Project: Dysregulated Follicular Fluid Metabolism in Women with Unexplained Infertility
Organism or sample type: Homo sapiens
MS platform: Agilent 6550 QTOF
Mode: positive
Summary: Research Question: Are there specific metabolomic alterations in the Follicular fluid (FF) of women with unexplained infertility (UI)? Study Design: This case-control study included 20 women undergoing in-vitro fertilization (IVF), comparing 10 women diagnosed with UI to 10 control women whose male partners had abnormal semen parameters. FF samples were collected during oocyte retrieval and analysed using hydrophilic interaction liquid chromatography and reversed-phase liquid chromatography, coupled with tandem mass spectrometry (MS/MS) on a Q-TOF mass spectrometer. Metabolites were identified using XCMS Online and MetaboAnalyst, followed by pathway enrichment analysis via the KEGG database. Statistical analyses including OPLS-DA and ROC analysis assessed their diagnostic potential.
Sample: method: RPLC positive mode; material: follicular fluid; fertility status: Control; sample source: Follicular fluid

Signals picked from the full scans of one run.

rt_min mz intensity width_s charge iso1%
0.18 147.1156 3.3e2 18 - -
0.21 140.0331 5.6e2 19 - -
0.23 240.0519 5.4e2 29 - -
0.23 385.3443 3.4e2 10 - -
0.24 115.0745 4.9e2 14 - -
0.24 124.0839 3.7e2 13 - -
0.24 392.9518 3.4e2 12 - -
0.24 189.0901 3.3e2 12 - -
0.26 174.0555 5.9e2 9 - -
0.26 253.1049 4.8e2 10 - -
0.26 113.1316 3.9e2 10 - -
0.30 113.0238 7.3e2 10 - -
0.30 482.6345 3.3e2 10 - -
0.30 205.0455 2.9e2 10 - -
0.32 191.0812 5.4e2 49 - -
0.32 151.0391 5.2e2 11 - -
0.32 208.9550 4.4e2 9 - -
0.32 181.0594 4.4e2 13 - -
0.32 129.1010 3.8e2 16 - -
0.32 297.2395 3.1e2 9 - -
0.34 199.0927 7.4e2 29 - -
0.34 238.0553 5.0e2 17 - -
0.34 173.0572 4.8e2 20 - -
0.34 144.0637 4.7e2 11 - -
0.34 196.8622 4.1e2 8 - -
0.34 338.3402 3.8e2 13 - -
0.34 399.3082 2.7e2 15 - -
0.35 199.0461 4.4e2 11 - -
0.35 211.0900 3.8e2 11 - -
0.37 153.0546 6.3e2 12 - -
0.37 205.0837 5.3e2 24 - -
0.37 134.0605 4.9e2 19 - -
0.37 257.0586 4.8e2 26 - -
0.37 158.0823 4.6e2 5 - -
0.37 128.9508 4.6e2 20 - -
0.37 281.2463 3.8e2 18 - -
0.37 150.0553 3.7e2 11 - -
0.39 231.0819 4.6e2 13 - -
0.39 171.1031 3.9e2 12 - -
0.39 145.1019 3.1e2 5 - -
0.39 175.0744 2.9e2 11 - -
0.40 201.0724 5.2e2 26 - -
0.40 364.7214 4.6e2 53 - -
0.40 179.1418 2.5e2 5 - -
0.42 125.0589 8.2e2 30 - -
0.42 215.0871 5.6e2 13 - -
0.42 191.9399 4.8e2 39 - -
0.42 334.1042 3.4e2 21 - -
0.42 206.9844 3.3e2 11 - -
0.44 181.0814 6.8e2 23 - -
0.44 171.0581 4.2e2 21 - -
0.45 193.0833 4.6e2 14 - -
0.45 188.0675 3.8e2 13 - -
0.45 326.2931 3.1e2 10 - -
0.50 110.0699 1.2e3 19 - -
0.50 140.9854 4.8e2 16 - -
0.50 182.0154 3.0e2 15 - -
0.50 536.5726 3.0e2 12 - -
0.51 161.0594 7.9e2 36 - -
0.51 181.1209 3.4e2 11 - -
0.51 484.6320 3.3e2 27 - -
0.51 476.6174 2.6e2 14 - -
0.53 128.0707 4.4e2 10 - -
0.53 197.1165 2.5e2 10 - -
0.55 149.0685 1.2e3 26 - -
0.55 279.2299 5.2e2 34 - -
0.55 161.0688 4.5e2 12 - -
0.55 161.0948 3.8e2 17 - -
0.56 181.0831 6.9e2 22 - -
0.56 193.0479 4.7e2 16 - -
0.56 130.0852 4.5e2 22 - -
0.56 208.9542 4.4e2 34 - -
0.56 250.0854 3.3e2 12 - -
0.56 115.9569 2.9e2 6 - -
0.58 187.0644 5.7e2 14 - -
0.58 255.1054 4.8e2 28 - -
0.58 197.0317 4.3e2 13 - -
0.58 148.0442 4.0e2 10 - -
0.58 211.0208 4.0e2 16 - -
0.58 268.0046 3.6e2 19 - -
0.58 192.9286 3.4e2 21 - -
0.58 374.9784 3.1e2 29 - -
0.60 147.0446 1.4e3 8 - -
0.60 155.1065 5.2e2 12 - -
0.60 100.0363 4.2e2 12 - -
0.60 177.1263 4.2e2 27 - -
0.60 128.9509 3.9e2 15 - -
0.60 182.0641 3.6e2 6 - -
0.61 120.0894 9.0e2 30 - -
0.61 115.0746 5.4e2 14 - -
0.63 129.0691 5.4e2 34 - -
0.63 165.0527 4.8e2 20 - -
0.63 129.1011 4.3e2 6 - -
0.63 148.0952 3.8e2 29 - -
0.63 542.5868 2.8e2 7 - -
0.65 113.0238 7.8e2 20 - -
0.65 426.6733 5.5e2 26 - -
0.65 128.0670 4.4e2 40 - -
0.65 171.1123 3.2e2 7 - -
0.65 334.9474 3.1e2 23 - -
0.68 149.0651 1.0e3 10 - -
0.68 257.0610 6.3e2 21 - -
0.68 251.1992 5.5e2 28 - -
0.68 215.0830 4.9e2 10 - -
0.68 113.1312 4.7e2 22 - -
0.68 265.0600 4.4e2 18 - -
0.68 198.0925 4.0e2 18 - -
0.68 281.2464 3.4e2 7 - -
0.70 254.8216 4.6e2 34 - -
0.70 160.0039 3.9e2 15 - -
0.70 120.1004 3.7e2 6 - -
0.74 137.0238 5.5e2 7 - -
0.74 165.0639 4.5e2 11 - -
0.74 156.9750 3.7e2 10 - -
0.74 114.0555 3.4e2 10 - -
0.75 162.0576 7.7e2 21 - -
0.75 190.9306 5.9e2 6 - -
0.75 173.0583 3.9e2 16 - -
0.75 193.0817 3.9e2 11 - -
0.77 174.1117 5.2e2 26 - -
0.77 151.0496 3.9e2 15 - -
0.77 165.1266 3.8e2 12 - -
0.77 216.9664 2.9e2 8 - -
0.79 112.9689 5.9e2 27 - -
0.79 199.0948 4.9e2 12 - -
0.79 134.0600 4.2e2 13 - -
0.79 105.0332 4.2e2 16 - -
0.79 158.0801 3.5e2 6 - -
0.79 143.0829 3.4e2 22 - -
0.79 133.9739 3.3e2 8 - -
0.80 135.0449 2.4e3 20 - -
0.80 107.0586 1.3e3 37 - -
0.80 225.1075 5.1e2 8 - -
0.80 169.1211 4.6e2 20 - -
0.80 542.5907 3.1e2 11 - -
0.82 137.0679 1.4e3 26 - -
0.82 147.0446 1.4e3 6 - -
0.82 155.0696 6.0e2 13 - -
0.82 223.1302 4.7e2 26 - -
0.82 243.9236 4.6e2 17 - -
0.82 223.0929 2.6e2 7 - -
0.84 195.0992 6.6e2 13 - -
0.84 205.0832 5.9e2 18 - -
0.84 136.0400 3.7e2 8 - -
0.84 420.6573 3.1e2 8 - -
0.87 424.6766 6.2e2 56 - -
0.87 181.0839 5.9e2 12 - -
0.87 167.0711 5.0e2 10 - -
0.87 130.0855 4.4e2 8 - -
0.87 151.0378 4.2e2 12 - -
0.89 196.8631 4.7e2 8 - -
0.89 209.1522 3.4e2 7 - -
0.90 165.0551 5.9e2 12 - -
0.90 484.6320 3.0e2 13 - -
0.92 154.0454 8.7e2 20 - -
0.92 129.1016 6.0e2 16 - -
0.92 161.0696 5.5e2 10 - -
0.92 237.1469 5.1e2 32 - -
0.92 146.0592 5.1e2 7 - -
0.92 164.0480 4.3e2 10 - -
0.92 326.2927 4.3e2 24 - -
0.92 231.0843 4.2e2 24 - -
0.92 225.1469 3.1e2 24 - -
0.94 125.0587 1.0e3 4 - -
0.94 197.0304 8.1e2 15 - -
0.94 137.0245 5.3e2 9 - -
0.94 154.1304 5.2e2 21 - -
0.94 102.0546 4.3e2 8 - -
0.94 218.0211 3.9e2 6 - -
0.95 147.0531 1.0e3 9 - -
0.95 159.0769 7.4e2 8 - -
0.95 155.1067 4.4e2 14 - -
0.95 191.1036 3.5e2 9 - -
0.97 129.0534 4.6e2 27 - -
1.08 256.8189 1.5e4 22 - -
1.14 365.1031 1.0e4 21 - -
1.14 219.0249 8.8e3 13 - -
1.14 206.8926 6.8e3 13 - -
1.14 208.8892 4.9e3 13 - -
1.14 244.0781 4.0e3 13 - -
1.14 217.0665 2.0e3 18 - -
1.21 207.0133 1.1e4 12 - -
1.21 132.9864 6.3e3 15 - -
1.21 226.0435 5.7e3 12 - -
1.21 179.0888 5.1e3 17 - -
1.21 415.0651 4.4e3 21 - -
1.21 159.0615 4.0e3 15 - -
1.21 214.0048 1.5e3 17 - -
1.21 225.0329 1.0e3 28 - -
1.21 267.0569 8.9e2 24 - -
1.29 178.0577 1.1e4 17 - -
1.29 140.0676 9.5e3 17 - -
1.29 198.0858 5.8e3 13 - -
1.29 442.1011 5.8e3 16 1 44
1.29 151.0469 5.5e3 17 - -
1.29 147.0021 3.6e3 15 - -
1.29 301.0631 3.5e3 20 - -
1.29 280.0882 3.2e3 13 - -
1.29 225.0720 2.8e3 21 - -
1.29 174.0139 2.6e3 24 - -
